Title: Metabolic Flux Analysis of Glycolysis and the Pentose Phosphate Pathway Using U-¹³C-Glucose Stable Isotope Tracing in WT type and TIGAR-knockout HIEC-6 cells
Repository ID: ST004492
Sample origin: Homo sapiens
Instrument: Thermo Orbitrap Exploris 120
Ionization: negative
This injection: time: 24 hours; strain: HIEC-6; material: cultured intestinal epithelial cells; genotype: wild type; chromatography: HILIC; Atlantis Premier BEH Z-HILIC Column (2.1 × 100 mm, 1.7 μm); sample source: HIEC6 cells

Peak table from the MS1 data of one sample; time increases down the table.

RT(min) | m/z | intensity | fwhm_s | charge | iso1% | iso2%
1.96 | 267.0735 | 8.2e5 | 4 | 1 | 11 | 2
1.96 | 165.8373 | 2.1e5 | 9 | - | - | -
1.96 | 163.8403 | 2.1e5 | 9 | - | - | -
1.98 | 218.9583 | 2.1e5 | 29 | - | - | -
1.98 | 159.9392 | 7.7e5 | 5 | - | - | -
1.99 | 141.0170 | 1.7e6 | 25 | - | - | -
1.99 | 142.9249 | 7.4e5 | 3 | - | - | -
1.99 | 170.8332 | 4.3e5 | 5 | - | - | -
1.99 | 143.9915 | 2.0e5 | 8 | - | - | -
2.00 | 168.9894 | 3.7e5 | 8 | - | - | -
2.01 | 163.8403 | 2.6e5 | 4 | - | - | -
2.03 | 159.9392 | 8.2e5 | 3 | - | - | -
2.04 | 142.9249 | 8.3e5 | 4 | - | - | -
2.06 | 255.0978 | 7.4e5 | 4 | 1 | 9 | -
2.06 | 182.0129 | 6.6e5 | 4 | 1 | 6 | 6
2.07 | 170.8332 | 4.9e5 | 6 | 1 | 8 | 20
2.07 | 163.8403 | 2.8e5 | 4 | - | - | -
2.07 | 114.9493 | 2.6e5 | 2 | - | - | -
2.08 | 201.0255 | 5.1e5 | 26 | - | - | -
2.08 | 168.8362 | 3.5e5 | 13 | - | - | -
2.08 | 165.8373 | 2.9e5 | 8 | - | - | -
2.09 | 159.9392 | 1.0e6 | 3 | - | - | -
2.10 | 172.8302 | 3.1e5 | 18 | - | - | -
2.10 | 190.0995 | 3.8e5 | 1 | - | - | -
2.10 | 304.9791 | 3.1e5 | 12 | - | - | -
2.11 | 142.9249 | 1.0e6 | 4 | - | - | -
2.11 | 165.0750 | 8.5e5 | 1 | - | - | -
2.11 | 204.9425 | 2.5e5 | 9 | - | - | -
2.11 | 100.9336 | 3.2e5 | 1 | - | - | -
2.12 | 348.9859 | 2.1e5 | 8 | 1 | 12 | -
2.12 | 158.9391 | 2.0e6 | 30 | - | - | -
2.12 | 159.9392 | 1.2e6 | 2 | - | - | -
2.12 | 144.0666 | 7.7e5 | 3 | 1 | 15 | -
2.12 | 321.0387 | 7.2e5 | 4 | 1 | 12 | -
2.13 | 72.0091 | 1.1e6 | 2 | - | - | -
2.13 | 329.0926 | 1.7e6 | 4 | 1 | 15 | 5
2.13 | 115.9207 | 1.6e6 | 1 | - | - | -
2.13 | 190.0995 | 1.3e6 | 3 | 1 | 11 | -
2.13 | 224.0277 | 3.4e5 | 9 | - | - | -
2.13 | 715.1537 | 2.3e5 | 5 | - | - | -
2.13 | 146.1098 | 2.0e5 | 3 | - | - | -
2.14 | 340.0336 | 7.9e5 | 6 | - | - | -
2.14 | 158.0459 | 4.4e5 | 5 | 1 | 15 | -
2.14 | 293.9460 | 3.9e5 | 4 | - | - | -
2.14 | 298.1296 | 3.3e5 | 14 | 1 | 11 | -
2.14 | 130.0510 | 3.1e5 | 3 | - | - | -
2.14 | 634.1510 | 2.3e5 | 4 | - | - | -
2.14 | 515.1388 | 2.3e5 | 5 | 1 | 32 | -
2.14 | 115.0400 | 2.2e5 | 1 | - | - | -
2.14 | 321.9586 | 1.9e5 | 5 | - | - | -
2.14 | 249.0493 | 1.2e6 | 4 | - | - | -
2.14 | 141.0169 | 9.8e5 | 2 | - | - | -
2.14 | 238.9128 | 7.4e5 | 21 | - | - | -
2.14 | 84.0455 | 5.1e5 | 4 | - | - | -
2.14 | 367.1065 | 5.0e5 | 4 | 1 | 26 | -
2.14 | 161.9356 | 4.9e5 | 20 | - | - | -
2.14 | 538.1936 | 4.7e5 | 3 | - | - | -
2.14 | 299.0210 | 4.4e5 | 6 | - | - | -
2.14 | 195.9058 | 4.0e5 | 12 | - | - | -
2.14 | 114.9341 | 3.9e5 | 23 | - | - | -
2.14 | 738.2089 | 3.7e5 | 3 | 1 | 63 | -
2.14 | 201.9966 | 3.5e5 | 2 | - | - | -
2.14 | 85.0043 | 3.3e5 | 19 | - | - | -
2.14 | 820.2120 | 2.9e5 | 3 | 1 | 47 | 27
2.14 | 316.8901 | 2.6e5 | 4 | - | - | -
2.14 | 234.0070 | 2.3e5 | 5 | - | - | -
2.14 | 819.2133 | 1.9e5 | 3 | - | - | -
2.15 | 115.9208 | 1.8e6 | 2 | - | - | -
2.15 | 550.1494 | 1.2e6 | 3 | - | - | -
2.15 | 445.0915 | 1.2e6 | 4 | - | - | -
2.15 | 385.0704 | 5.6e5 | 4 | 1 | 28 | 45
2.15 | 297.9386 | 5.2e5 | 4 | 1 | 25 | -
2.15 | 737.2103 | 3.5e5 | 2 | - | - | -
2.15 | 342.0289 | 2.8e5 | 6 | - | - | -
2.15 | 101.9338 | 2.8e5 | 3 | - | - | -
2.15 | 236.0227 | 2.0e5 | 4 | - | - | -
2.15 | 341.0314 | 1.3e6 | 7 | - | - | -
2.15 | 72.0091 | 1.3e6 | 2 | - | - | -
2.15 | 633.1502 | 6.5e5 | 4 | - | - | -
2.15 | 319.9616 | 6.0e5 | 5 | - | - | -
2.15 | 421.0471 | 3.9e5 | 4 | - | - | -
2.15 | 168.9894 | 3.6e5 | 11 | - | - | -
2.15 | 447.0860 | 3.6e5 | 4 | - | - | -
2.15 | 301.9333 | 3.6e5 | 3 | - | - | -
2.15 | 620.1965 | 2.9e5 | 3 | 1 | 34 | -
2.15 | 135.8948 | 2.6e5 | 5 | - | - | -
2.15 | 256.9659 | 2.4e5 | 6 | - | - | -
2.15 | 165.0690 | 2.3e5 | 3 | - | - | -
2.16 | 134.8947 | 2.0e6 | 4 | - | - | -
2.16 | 142.9249 | 1.1e6 | 1 | - | - | -
2.16 | 202.0788 | 1.1e6 | 4 | - | - | -
2.16 | 117.9287 | 8.7e5 | 7 | - | - | -
2.16 | 203.0866 | 6.8e5 | 4 | - | - | -
2.16 | 222.0303 | 6.3e5 | 6 | 1 | 12 | -
2.16 | 299.9355 | 6.2e5 | 4 | - | - | -
2.16 | 136.8917 | 6.2e5 | 5 | - | - | -
2.16 | 449.0637 | 5.2e5 | 3 | - | - | -
2.16 | 103.0401 | 4.8e5 | 4 | - | - | -
2.16 | 632.1524 | 4.6e5 | 4 | - | - | -
2.16 | 433.1357 | 4.5e5 | 4 | - | - | -
2.16 | 114.9493 | 4.0e5 | 10 | - | - | -
2.16 | 528.0920 | 3.5e5 | 5 | - | - | -
2.16 | 201.0710 | 3.3e5 | 4 | - | - | -
2.16 | 281.0104 | 2.9e5 | 6 | - | - | -
2.16 | 427.1187 | 2.8e5 | 4 | 1 | 22 | -
2.16 | 527.0946 | 2.4e5 | 6 | - | - | -
2.16 | 526.1655 | 2.1e5 | 3 | 1 | 30 | -
2.16 | 280.0125 | 1.1e6 | 5 | 1 | 15 | 37
2.16 | 322.0609 | 3.0e5 | 6 | - | - | -
2.16 | 237.9164 | 2.2e5 | 18 | - | - | -
2.16 | 411.1411 | 1.9e5 | 4 | - | - | -
2.16 | 72.0091 | 9.5e5 | 2 | - | - | -
2.17 | 246.0748 | 2.0e6 | 7 | 1 | 13 | -
2.17 | 142.9250 | 1.1e6 | 5 | - | - | -
2.17 | 115.0401 | 4.9e5 | 3 | 1 | 8 | -
2.18 | 73.0295 | 1.9e5 | 13 | - | - | -
2.18 | 159.9392 | 1.2e6 | 4 | - | - | -
2.19 | 316.9871 | 2.6e5 | 8 | - | - | -
2.19 | 141.9286 | 2.6e5 | 17 | - | - | -
2.20 | 165.0750 | 1.1e6 | 3 | - | - | -
2.20 | 208.0649 | 1.0e6 | 1 | - | - | -
2.21 | 170.8332 | 4.9e5 | 2 | 1 | 8 | 21
2.21 | 141.0170 | 1.3e6 | 5 | - | - | -
2.24 | 317.1483 | 1.0e6 | 4 | 1 | 16 | -
2.24 | 412.1048 | 6.3e5 | 4 | 1 | 19 | -
2.24 | 411.1071 | 2.1e5 | 3 | - | - | -
2.25 | 100.9336 | 7.8e5 | 1 | - | - | -
2.25 | 209.1547 | 7.8e5 | 6 | - | - | -
2.25 | 236.1054 | 2.0e5 | 6 | - | - | -
2.26 | 243.0622 | 2.0e6 | 3 | 1 | 7 | -
2.26 | 267.0908 | 7.9e5 | 2 | 1 | 9 | -
2.26 | 483.1782 | 6.0e5 | 3 | 1 | 25 | -
2.26 | 364.2817 | 4.2e5 | 2 | 1 | 24 | -
2.26 | 201.0709 | 3.1e5 | 1 | - | - | -
2.26 | 482.1806 | 2.7e5 | 3 | - | - | -
2.26 | 236.9528 | 2.1e5 | 13 | - | - | -
2.26 | 377.1227 | 1.9e6 | 4 | - | - | -
2.26 | 117.9287 | 1.1e6 | 2 | 1 | 11 | -
2.26 | 388.0605 | 9.4e5 | 4 | 1 | 15 | 30
2.26 | 306.0493 | 6.9e5 | 6 | - | - | -
2.26 | 153.0306 | 5.9e5 | 3 | - | - | -
2.26 | 132.0916 | 4.9e5 | 4 | - | - | -
2.26 | 131.0844 | 4.8e5 | 4 | - | - | -
2.26 | 365.1669 | 4.5e5 | 4 | - | - | -
2.26 | 293.1753 | 4.0e5 | 5 | 1 | 21 | -
2.26 | 357.0767 | 3.2e5 | 2 | - | - | -
2.26 | 293.0425 | 2.7e5 | 5 | - | - | -
2.26 | 101.9338 | 2.4e5 | 4 | - | - | -
2.26 | 532.1950 | 2.1e5 | 4 | 1 | 33 | -
2.26 | 328.1515 | 1.9e5 | 2 | - | - | -
2.26 | 307.0472 | 1.7e6 | 7 | 1 | 13 | -
2.26 | 215.0649 | 8.5e5 | 5 | - | - | -
2.26 | 353.0782 | 6.6e5 | 3 | - | - | -
2.26 | 247.0260 | 4.2e5 | 6 | - | - | -
2.26 | 265.1479 | 4.2e5 | 5 | 1 | 24 | -
2.26 | 359.1499 | 3.5e5 | 4 | - | - | -
2.26 | 336.1102 | 2.4e5 | 4 | - | - | -
2.26 | 203.0822 | 2.2e5 | 4 | - | - | -
2.27 | 246.0281 | 1.1e6 | 5 | 1 | 8 | 35
2.27 | 317.1017 | 1.0e6 | 4 | 1 | 17 | 44
2.27 | 379.1179 | 6.0e5 | 4 | - | - | -
2.27 | 263.9542 | 4.7e5 | 3 | - | - | -
2.27 | 288.0766 | 4.5e5 | 6 | - | - | -
2.27 | 308.0447 | 3.3e5 | 5 | - | - | -
2.27 | 459.1259 | 3.0e5 | 6 | - | - | -
2.27 | 118.9270 | 2.8e5 | 7 | - | - | -
2.27 | 436.2404 | 2.8e5 | 3 | 1 | 24 | -
2.27 | 343.1723 | 2.6e5 | 4 | - | - | -
2.27 | 504.2634 | 1.9e5 | 4 | 1 | 49 | -
2.27 | 448.1963 | 1.5e6 | 3 | - | - | -
2.27 | 115.9207 | 1.2e6 | 1 | - | - | -
2.27 | 117.9287 | 1.1e6 | 7 | - | - | -
2.27 | 531.1969 | 9.1e5 | 4 | - | - | -
2.27 | 530.1993 | 5.6e5 | 4 | - | - | -
2.27 | 114.9341 | 4.7e5 | 5 | - | - | -
2.27 | 146.9660 | 3.8e5 | 4 | - | - | -
2.27 | 684.2736 | 2.7e5 | 4 | 1 | 40 | -
2.27 | 267.9485 | 2.7e5 | 3 | - | - | -
2.27 | 202.0383 | 2.6e5 | 5 | - | - | -
2.27 | 612.2023 | 2.3e5 | 5 | - | - | -
2.27 | 70.0298 | 1.9e5 | 4 | - | - | -
2.28 | 313.0976 | 2.1e6 | 3 | 1 | 12 | 4
2.28 | 249.1357 | 8.4e5 | 3 | 1 | 15 | -
2.28 | 381.0950 | 7.1e5 | 3 | 1 | 19 | -
2.28 | 265.0366 | 6.4e5 | 7 | - | - | -
2.28 | 285.9772 | 6.0e5 | 4 | - | - | -
2.28 | 188.0460 | 5.8e5 | 4 | - | - | -
2.28 | 222.9815 | 5.7e5 | 3 | - | - | -
2.28 | 299.1378 | 5.4e5 | 4 | 1 | 20 | -
2.28 | 265.9512 | 5.3e5 | 3 | - | - | -
2.28 | 262.9525 | 4.9e5 | 3 | - | - | -
2.28 | 450.1907 | 3.8e5 | 3 | - | - | -
2.28 | 355.0736 | 3.5e5 | 4 | 1 | 20 | -
2.28 | 221.1408 | 3.2e5 | 3 | - | - | -
2.28 | 602.2703 | 2.9e5 | 3 | - | - | -
2.28 | 697.2276 | 2.5e5 | 4 | 1 | 62 | 24
2.28 | 601.2728 | 2.3e5 | 3 | - | - | -
2.28 | 518.2435 | 2.1e5 | 4 | - | - | -
2.28 | 850.3047 | 2.0e5 | 3 | 1 | 31 | -
2.28 | 224.9786 | 2.0e5 | 4 | - | - | -
